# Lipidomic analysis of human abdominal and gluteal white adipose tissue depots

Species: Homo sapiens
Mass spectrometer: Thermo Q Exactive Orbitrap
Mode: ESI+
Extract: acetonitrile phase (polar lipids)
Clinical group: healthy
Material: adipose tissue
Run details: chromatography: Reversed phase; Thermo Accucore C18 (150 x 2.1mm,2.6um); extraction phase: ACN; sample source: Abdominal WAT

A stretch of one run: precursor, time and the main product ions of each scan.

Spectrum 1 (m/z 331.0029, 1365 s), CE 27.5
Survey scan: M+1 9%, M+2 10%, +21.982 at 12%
# ProductMz	Rel. Int.
98.9848	100
159.0420	27
176.9896	8
80.9485	6
96.9638	5
174.9926	4
164.9214	2
100.9890	2
237.0477	2

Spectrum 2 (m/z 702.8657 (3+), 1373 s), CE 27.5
# ProductMz	Rel. Int.
226.9520	100
362.9270	15
158.9645	13
294.9395	6
177.1124	2
430.9158	2

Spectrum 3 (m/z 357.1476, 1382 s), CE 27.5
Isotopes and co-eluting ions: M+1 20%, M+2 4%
# ProductMz	Rel. Int.
357.1475	100
90.9772	8
96.9646	6
220.9349	4
57.0707	4
71.0863	3
62.9825	3
294.1771	2
173.0785	2
80.9485	2
83.0863	2
221.1183	2
193.2350	2
97.0822	2
106.8628	2
89.8805	2
112.9095	2
167.0918	2

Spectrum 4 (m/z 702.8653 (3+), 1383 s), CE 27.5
# ProductMz	Rel. Int.
226.9520	100
362.9271	15
158.9646	12
294.9401	5
430.9154	2
177.1125	2

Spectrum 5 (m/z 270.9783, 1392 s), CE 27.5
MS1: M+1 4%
# ProductMz	Rel. Int.
135.0033	100
95.0862	3
254.1133	3
57.0707	3
213.0113	2
81.0707	2
109.1017	2

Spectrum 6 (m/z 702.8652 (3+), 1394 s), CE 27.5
# ProductMz	Rel. Int.
226.9520	100
362.9272	13
158.9645	12
294.9397	5
177.1124	2

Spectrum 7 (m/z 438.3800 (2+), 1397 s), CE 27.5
# ProductMz	Rel. Int.
133.0863	100
89.0604	80
239.1494	71
65.7921	27
90.9773	27
216.9232	27
80.9487	26
107.9674	18
158.9645	18
177.1124	17
151.0968	13
96.9632	11
149.1178	9
195.1232	9
71.0864	7
98.9195	7
226.9519	7
107.0709	6

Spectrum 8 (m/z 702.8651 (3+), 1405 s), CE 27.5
# ProductMz	Rel. Int.
226.9519	100
362.9269	14
158.9644	13
294.9397	5
430.9156	3

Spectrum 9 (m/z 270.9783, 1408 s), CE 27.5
# ProductMz	Rel. Int.
135.0032	100
96.9632	3
81.0706	3
95.0862	2
254.1129	2
69.0707	2
109.1016	2

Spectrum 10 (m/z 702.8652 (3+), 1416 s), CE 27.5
# ProductMz	Rel. Int.
226.9521	100
362.9269	16
158.9645	15
294.9395	5
430.9153	3

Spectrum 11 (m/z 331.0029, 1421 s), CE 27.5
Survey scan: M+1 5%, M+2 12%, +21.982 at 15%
# ProductMz	Rel. Int.
98.9848	100
159.0420	29
176.9896	7
96.9627	6
80.9485	5
174.9924	4
135.0032	3
100.9889	2

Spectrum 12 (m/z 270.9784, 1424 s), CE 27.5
# ProductMz	Rel. Int.
135.0032	100
95.0861	3
254.1127	3
57.0707	2
69.0706	2
109.1017	2
83.0863	2

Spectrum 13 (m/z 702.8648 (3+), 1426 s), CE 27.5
# ProductMz	Rel. Int.
226.9519	100
362.9266	14
158.9644	14
294.9396	5
430.9163	3
177.1126	2

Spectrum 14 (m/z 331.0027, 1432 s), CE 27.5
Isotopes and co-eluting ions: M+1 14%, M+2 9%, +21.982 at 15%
# ProductMz	Rel. Int.
98.9848	100
159.0420	26
176.9896	8
80.9486	7
174.9925	5
100.9889	2
96.9620	2
237.0477	2
178.9024	2

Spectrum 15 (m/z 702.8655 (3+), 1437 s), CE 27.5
# ProductMz	Rel. Int.
226.9521	100
362.9272	15
158.9645	14
294.9391	3

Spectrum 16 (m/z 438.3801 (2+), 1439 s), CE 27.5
# ProductMz	Rel. Int.
133.0863	100
239.1494	73
89.0604	66
80.9486	29
216.9232	23
90.9773	20
65.7931	18
177.1126	17
158.9645	17
107.9673	17
96.9642	10
151.0968	9
149.1176	9
195.1231	8
71.0863	6
226.9518	6
107.0707	6
175.9547	6

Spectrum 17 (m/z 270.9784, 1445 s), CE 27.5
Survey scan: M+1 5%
# ProductMz	Rel. Int.
135.0033	100
96.9649	5
254.1134	3
95.0862	3
69.0706	3
213.0118	2
81.0706	2

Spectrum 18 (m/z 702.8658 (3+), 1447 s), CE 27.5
# ProductMz	Rel. Int.
226.9520	100
362.9270	16
158.9645	11
294.9394	6
430.9155	3

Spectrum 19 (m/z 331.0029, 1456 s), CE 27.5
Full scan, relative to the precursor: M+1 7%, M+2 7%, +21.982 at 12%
# ProductMz	Rel. Int.
98.9847	100
159.0420	34
176.9895	9
80.9485	7
174.9927	5
96.9627	4
237.0472	3
141.0312	3
116.9951	2

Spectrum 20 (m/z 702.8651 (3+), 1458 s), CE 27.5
# ProductMz	Rel. Int.
226.9519	100
362.9270	15
158.9643	14
294.9399	5
430.9143	4
177.1124	3

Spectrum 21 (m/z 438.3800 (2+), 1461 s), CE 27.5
# ProductMz	Rel. Int.
133.0863	100
89.0604	83
239.1493	69
80.9486	30
65.7923	25
216.9232	23
90.9772	22
107.9674	21
177.1125	21
158.9645	13
149.1175	12
151.0968	11
195.1232	10
96.9646	9
71.0863	7
98.9195	7
226.9519	6
175.9546	6

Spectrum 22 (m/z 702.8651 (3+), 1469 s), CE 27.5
# ProductMz	Rel. Int.
226.9520	100
362.9272	15
158.9644	12
294.9396	5
430.9162	3
177.1126	2

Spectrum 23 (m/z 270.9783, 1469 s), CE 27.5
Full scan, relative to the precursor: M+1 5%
# ProductMz	Rel. Int.
135.0032	100
254.1130	3
96.9650	3
109.1018	3
95.0862	3

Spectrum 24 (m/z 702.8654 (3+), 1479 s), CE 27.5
# ProductMz	Rel. Int.
226.9520	100
362.9271	16
158.9645	14
294.9397	6
430.9156	2

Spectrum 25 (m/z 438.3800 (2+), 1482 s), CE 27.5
# ProductMz	Rel. Int.
133.0863	100
239.1494	88
89.0604	77
80.9486	28
90.9773	27
107.9674	21
216.9232	20
65.7912	18
177.1124	16
158.9644	15
149.1176	14
65.7931	9
195.1234	9
96.9625	8
151.0970	7
107.0709	7
98.9196	7
227.2011	6

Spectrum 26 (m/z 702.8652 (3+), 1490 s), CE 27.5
# ProductMz	Rel. Int.
226.9520	100
362.9271	16
158.9645	13
294.9399	5

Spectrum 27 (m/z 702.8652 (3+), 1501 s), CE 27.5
# ProductMz	Rel. Int.
226.9520	100
158.9645	14
362.9271	13
294.9400	5
177.1123	2

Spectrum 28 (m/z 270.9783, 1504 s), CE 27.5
# ProductMz	Rel. Int.
135.0033	100
65.9439	5
95.0861	3
254.1133	3
213.0116	2
109.1017	2
96.9631	2

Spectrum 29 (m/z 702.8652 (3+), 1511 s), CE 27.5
# ProductMz	Rel. Int.
226.9520	100
362.9267	15
158.9644	14
294.9399	6
430.9153	3
177.1124	2

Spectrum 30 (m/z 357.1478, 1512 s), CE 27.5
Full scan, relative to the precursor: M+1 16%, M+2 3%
# ProductMz	Rel. Int.
357.1477	100
90.9773	7
96.9629	6
220.9353	5
57.0707	5
62.9826	5
173.0786	3
129.0550	3
71.0863	3
162.9979	3
101.0602	3
170.9626	3
95.0862	2
109.1016	2
88.9788	2
81.0705	2
172.8649	2
82.9455	2

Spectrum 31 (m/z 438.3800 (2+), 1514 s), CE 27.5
# ProductMz	Rel. Int.
133.0863	100
89.0604	77
239.1493	70
80.9486	33
90.9773	27
216.9231	20
107.9674	19
158.9644	18
177.1125	13
65.7922	12
65.7902	11
149.1177	9
226.9519	9
71.0863	9
151.0968	9
195.1232	9
96.9626	7
107.0708	7

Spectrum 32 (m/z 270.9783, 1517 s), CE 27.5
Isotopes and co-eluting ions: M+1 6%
# ProductMz	Rel. Int.
135.0032	100
95.0862	3
254.1129	3
213.0116	3
109.1017	2

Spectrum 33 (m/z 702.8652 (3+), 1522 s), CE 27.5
# ProductMz	Rel. Int.
226.9520	100
362.9271	14
158.9644	11
294.9396	6
430.9156	3

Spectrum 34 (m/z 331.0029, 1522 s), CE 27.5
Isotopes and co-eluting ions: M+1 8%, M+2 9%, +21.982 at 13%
# ProductMz	Rel. Int.
98.9847	100
159.0420	26
176.9897	10
80.9486	6
96.9644	5
174.9925	5
100.9890	4
135.0030	2

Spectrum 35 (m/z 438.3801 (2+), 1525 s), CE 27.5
# ProductMz	Rel. Int.
133.0863	100
89.0604	84
239.1494	79
80.9486	43
90.9773	29
216.9232	27
65.6859	25
158.9645	22
107.9673	21
177.1125	15
149.1174	13
226.9518	11
96.9649	10
85.1018	9
175.9545	9
151.0969	9
195.1232	8
107.0707	8

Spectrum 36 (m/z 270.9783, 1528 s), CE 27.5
# ProductMz	Rel. Int.
135.0032	100
96.9636	2
95.0861	2
57.0707	2

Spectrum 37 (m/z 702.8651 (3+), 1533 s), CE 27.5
# ProductMz	Rel. Int.
226.9520	100
158.9644	15
362.9272	13
294.9397	4
430.9157	3

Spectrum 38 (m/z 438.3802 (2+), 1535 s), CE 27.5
# ProductMz	Rel. Int.
133.0862	100
89.0604	84
239.1492	75
80.9486	33
216.9230	30
65.6869	26
90.9773	22
177.1124	20
158.9645	19
107.9673	18
149.1174	15
151.0970	12
226.9517	12
195.1232	11
96.9650	10
107.0707	9
243.9420	6
85.1020	4

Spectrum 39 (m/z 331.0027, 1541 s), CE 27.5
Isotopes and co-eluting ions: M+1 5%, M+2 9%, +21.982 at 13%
# ProductMz	Rel. Int.
98.9848	100
159.0420	28
176.9895	8
96.9643	8
80.9485	5
174.9925	3
116.9953	3
100.9890	2

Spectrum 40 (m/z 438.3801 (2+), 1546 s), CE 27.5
# ProductMz	Rel. Int.
133.0863	100
89.0604	86
239.1493	80
80.9486	35
216.9229	30
90.9773	24
65.6869	21
177.1125	17
158.9644	16
107.9673	15
149.1175	13
151.0968	11
226.9518	8
243.9422	8
96.9653	8
195.1235	8
65.6850	7
107.0709	6

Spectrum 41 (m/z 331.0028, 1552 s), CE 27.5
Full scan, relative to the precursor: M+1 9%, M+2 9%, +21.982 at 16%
# ProductMz	Rel. Int.
98.9848	100
159.0420	28
176.9894	9
80.9487	6
174.9925	4
96.9648	3
178.9023	3
100.9890	2
135.0031	2

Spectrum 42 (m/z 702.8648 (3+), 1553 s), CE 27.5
# ProductMz	Rel. Int.
226.9519	100
362.9268	15
158.9643	11
294.9396	6
177.1125	2
430.9156	2

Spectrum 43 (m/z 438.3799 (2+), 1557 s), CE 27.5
# ProductMz	Rel. Int.
133.0863	100
89.0604	74
239.1494	70
80.9486	33
90.9773	29
216.9230	26
65.7899	23
158.9645	22
107.9674	21
177.1125	21
149.1175	12
96.9642	11
243.9421	10
195.1232	10
151.0968	10
107.0708	8
226.9518	8
71.0863	8

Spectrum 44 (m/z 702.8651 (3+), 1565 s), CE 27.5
# ProductMz	Rel. Int.
226.9520	100
362.9272	17
158.9644	14
294.9395	4
430.9155	2

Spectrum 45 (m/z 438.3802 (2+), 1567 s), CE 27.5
# ProductMz	Rel. Int.
133.0863	100
89.0604	83
239.1493	74
107.9674	27
90.9773	26
80.9486	26
216.9230	25
65.6425	25
177.1125	21
96.9642	15
158.9642	14
149.1175	13
151.0967	10
65.6406	9
226.9522	9
195.1233	7
107.0708	7
98.9196	6

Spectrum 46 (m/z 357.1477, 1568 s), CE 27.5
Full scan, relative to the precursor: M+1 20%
# ProductMz	Rel. Int.
357.1478	100
96.9633	6
90.9772	6
62.9826	5
81.0705	4
129.0550	4
57.0707	4
95.0860	3
173.0791	3
91.0580	3
147.0655	3
185.9684	3
59.9862	2
83.0863	2
220.9477	2
119.0268	2
111.0447	2
89.0602	2

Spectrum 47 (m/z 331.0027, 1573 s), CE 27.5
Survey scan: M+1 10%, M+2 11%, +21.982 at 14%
# ProductMz	Rel. Int.
98.9847	100
159.0420	29
176.9895	8
80.9486	4
174.9926	4
178.9023	3
96.9647	3
100.9890	3
237.0475	2
135.0032	2
116.9953	2

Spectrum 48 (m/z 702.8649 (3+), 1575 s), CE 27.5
# ProductMz	Rel. Int.
226.9520	100
158.9643	14
362.9268	14
294.9393	5
430.9152	3

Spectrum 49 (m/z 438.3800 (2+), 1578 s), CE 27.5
# ProductMz	Rel. Int.
133.0863	100
239.1493	95
89.0604	90
80.9486	37
216.9232	34
90.9773	30
65.7220	29
107.9673	24
177.1126	20
149.1174	15
158.9645	14
96.9629	10
226.9521	10
243.9423	10
151.0969	10
195.1233	8
107.0708	8
98.9194	8

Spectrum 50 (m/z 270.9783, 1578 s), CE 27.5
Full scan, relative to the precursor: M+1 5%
# ProductMz	Rel. Int.
135.0032	100
254.1125	4
95.0861	3
81.0706	3
213.0113	3
109.1017	3

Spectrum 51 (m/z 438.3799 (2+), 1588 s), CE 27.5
# ProductMz	Rel. Int.
133.0863	100
239.1493	80
89.0603	74
216.9231	29
90.9772	28
80.9486	25
158.9644	20
177.1123	19
107.9673	16
149.1174	12
151.0968	9
96.9655	9
226.9518	9
107.0707	8
96.9620	8
98.9195	8
195.1230	7
71.0862	7

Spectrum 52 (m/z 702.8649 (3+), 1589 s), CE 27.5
# ProductMz	Rel. Int.
226.9520	100
362.9268	15
158.9645	12
430.9155	4
294.9399	4

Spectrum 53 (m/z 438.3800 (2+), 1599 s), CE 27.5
# ProductMz	Rel. Int.
133.0863	100
89.0604	75
239.1494	68
80.9486	39
216.9230	27
65.8219	24
90.9774	24
107.9673	21
177.1124	20
158.9643	15
149.1176	13
96.9643	10
151.0969	10
195.1232	9
107.0709	8
71.0863	7
85.1020	7
227.2013	6

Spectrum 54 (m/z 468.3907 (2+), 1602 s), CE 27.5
# ProductMz	Rel. Int.
133.0863	100
89.0604	90
283.1756	37
177.1125	31
216.9229	23
80.9486	22
149.1175	16
66.3775	15
71.0864	13
85.1019	10
90.9773	9
128.9538	9
96.9635	8
239.1495	6
206.8943	5
107.0708	5
217.1075	5
120.9876	5

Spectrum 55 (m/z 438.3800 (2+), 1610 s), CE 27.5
# ProductMz	Rel. Int.
133.0863	100
89.0604	78
239.1494	68
80.9485	28
90.9772	20
65.6444	18
216.9231	17
177.1125	15
107.9675	15
158.9646	14
149.1175	14
65.6464	11
96.9651	10
107.0708	9
151.0969	8
195.1232	8
175.9549	6
226.9518	6

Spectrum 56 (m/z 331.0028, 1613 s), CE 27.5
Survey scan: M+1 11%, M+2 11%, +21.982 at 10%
# ProductMz	Rel. Int.
98.9848	100
159.0420	31
176.9896	7
80.9486	6
174.9927	4
96.9623	3
237.0469	3
178.9023	3
100.9889	2
116.9951	2

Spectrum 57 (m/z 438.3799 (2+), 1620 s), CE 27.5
# ProductMz	Rel. Int.
133.0862	100
89.0604	84
239.1493	69
80.9486	26
90.9773	19
107.9672	18
216.9233	16
177.1125	15
158.9644	14
149.1176	12
96.9627	12
151.0969	10
195.1228	10
226.9520	7
107.0706	7
227.2009	6
62.9826	5
98.9195	4

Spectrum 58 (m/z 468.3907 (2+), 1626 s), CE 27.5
# ProductMz	Rel. Int.
89.0604	100
133.0863	97
283.1760	38
177.1125	37
216.9230	29
80.9486	23
66.3756	18
90.9773	16
149.1176	16
206.8941	14
71.0863	14
85.1018	11
120.9876	10
239.1494	9
107.0709	7
195.1232	6
128.9538	6
96.9624	5

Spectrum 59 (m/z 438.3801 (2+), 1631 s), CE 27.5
# ProductMz	Rel. Int.
133.0863	100
89.0604	74
239.1494	63
80.9486	23
216.9231	22
177.1126	19
90.9773	17
149.1175	16
158.9645	13
96.9647	13
107.9674	12
151.0968	10
195.1230	6
227.2013	4
107.0710	4
96.9613	4
226.9518	4
62.9824	3

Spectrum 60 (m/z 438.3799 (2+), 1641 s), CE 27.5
# ProductMz	Rel. Int.
133.0863	100
89.0604	85
239.1494	75
80.9486	26
65.6826	23
90.9773	23
216.9232	22
107.9674	19
177.1125	18
149.1176	16
96.9636	14
158.9645	12
195.1230	11
151.0968	9
175.9550	6
107.0710	6
65.6845	5
226.9524	5

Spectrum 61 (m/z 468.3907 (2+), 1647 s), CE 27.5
# ProductMz	Rel. Int.
133.0863	100
89.0604	77
283.1755	37
216.9232	27
177.1126	24
80.9485	23
149.1176	17
66.3748	16
239.1495	11
206.8944	10
90.9773	10
120.9877	8
85.1018	7
71.0862	7
195.1232	6
107.0708	6
158.9647	6
128.9537	5

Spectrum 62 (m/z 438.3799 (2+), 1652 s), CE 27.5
# ProductMz	Rel. Int.
133.0863	100
89.0604	86
239.1494	77
80.9485	28
65.7617	28
107.9673	22
177.1124	21
90.9772	19
216.9230	19
158.9644	17
149.1174	15
96.9638	11
151.0967	10
195.1232	10
107.0708	9
226.9521	6
71.0863	5
227.2016	5

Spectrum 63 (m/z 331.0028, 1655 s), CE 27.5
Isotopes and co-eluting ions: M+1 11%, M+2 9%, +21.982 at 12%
# ProductMz	Rel. Int.
98.9848	100
159.0420	30
176.9895	9
96.9646	6
80.9486	6
174.9927	5
178.9023	3
116.9953	2

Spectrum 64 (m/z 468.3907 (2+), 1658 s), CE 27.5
# ProductMz	Rel. Int.
133.0863	100
89.0603	96
283.1758	39
80.9485	36
216.9230	35
177.1125	28
149.1177	19
66.3753	19
206.8943	14
128.9539	11
239.1495	10
71.0863	10
90.9773	9
107.0707	8
195.1234	8
85.1018	8
120.9876	8
96.9626	6

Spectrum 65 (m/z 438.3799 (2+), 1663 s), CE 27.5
# ProductMz	Rel. Int.
133.0863	100
89.0604	87
239.1493	67
80.9486	30
216.9230	23
90.9773	22
177.1126	18
107.9674	18
158.9645	14
149.1175	13
65.7607	13
65.7627	12
96.9635	10
151.0968	10
195.1230	10
226.9517	8
107.0708	7
227.2010	6

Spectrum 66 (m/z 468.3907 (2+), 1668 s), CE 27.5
# ProductMz	Rel. Int.
133.0863	100
89.0604	83
283.1759	41
80.9486	37
177.1125	33
216.9231	29
149.1176	19
96.9648	16
206.8943	16
90.9773	15
71.0863	13
85.1018	11
239.1493	9
158.9643	9
195.1230	7
120.9876	6
128.9537	6
226.9518	5

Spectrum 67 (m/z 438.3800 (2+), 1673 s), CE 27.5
# ProductMz	Rel. Int.
133.0863	100
239.1493	66
89.0604	65
65.6826	29
80.9486	28
90.9773	22
216.9231	15
177.1127	14
107.9674	14
149.1176	14
158.9644	10
151.0969	10
96.9626	10
195.1236	8
107.0709	6
85.1019	5
226.9522	5
71.0863	5

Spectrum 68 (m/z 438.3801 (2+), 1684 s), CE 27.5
# ProductMz	Rel. Int.
133.0863	100
89.0604	82
239.1494	72
80.9486	32
90.9773	27
216.9231	23
107.9674	22
65.7615	22
158.9644	16
177.1124	15
149.1175	15
151.0967	11
96.9650	10
195.1232	9
226.9518	8
107.0708	7
243.9423	7
227.2009	5

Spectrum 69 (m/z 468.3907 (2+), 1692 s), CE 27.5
# ProductMz	Rel. Int.
133.0863	100
89.0604	96
283.1757	37
80.9486	35
177.1125	31
216.9233	26
149.1176	18
66.3748	14
90.9773	12
206.8941	12
239.1494	11
71.0863	9
85.1019	9
120.9875	8
158.9643	7
107.0708	7
66.3728	6
96.9650	6

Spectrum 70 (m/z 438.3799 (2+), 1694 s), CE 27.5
# ProductMz	Rel. Int.
133.0863	100
89.0603	75
239.1493	66
80.9485	29
216.9231	20
90.9772	19
107.9674	19
65.6825	18
149.1174	15
158.9645	14
177.1126	13
96.9637	13
107.0708	11
65.6806	9
151.0968	9
195.1231	9
226.9517	6
227.2011	5

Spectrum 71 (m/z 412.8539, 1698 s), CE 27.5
# ProductMz	Rel. Int.
301.1416	100
189.0162	38
171.0056	20
90.9773	14
82.9456	12
80.9486	12
158.9644	4
216.9230	4
218.9200	4
231.0635	3
208.8914	3
96.9639	3
361.1988	2

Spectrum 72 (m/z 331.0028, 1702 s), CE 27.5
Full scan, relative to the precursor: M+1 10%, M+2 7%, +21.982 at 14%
# ProductMz	Rel. Int.
98.9848	100
159.0421	32
80.9486	7
176.9896	7
96.9632	4
178.9026	4
174.9929	3
135.0034	3
116.9954	2

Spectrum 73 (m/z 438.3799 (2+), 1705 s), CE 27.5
# ProductMz	Rel. Int.
133.0863	100
89.0604	88
239.1494	72
80.9486	39
65.7596	26
107.9675	20
216.9233	19
177.1128	18
90.9773	18
149.1175	17
158.9645	16
151.0968	13
195.1234	10
226.9519	7
96.9656	7
85.1019	6
98.9196	5
227.2008	5

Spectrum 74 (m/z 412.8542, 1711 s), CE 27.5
# ProductMz	Rel. Int.
301.1416	100
189.0162	37
171.0056	22
80.9486	13
90.9773	13
82.9456	12
218.9200	6
216.9231	6
158.9645	5
208.8914	3
231.0636	3
361.1995	3
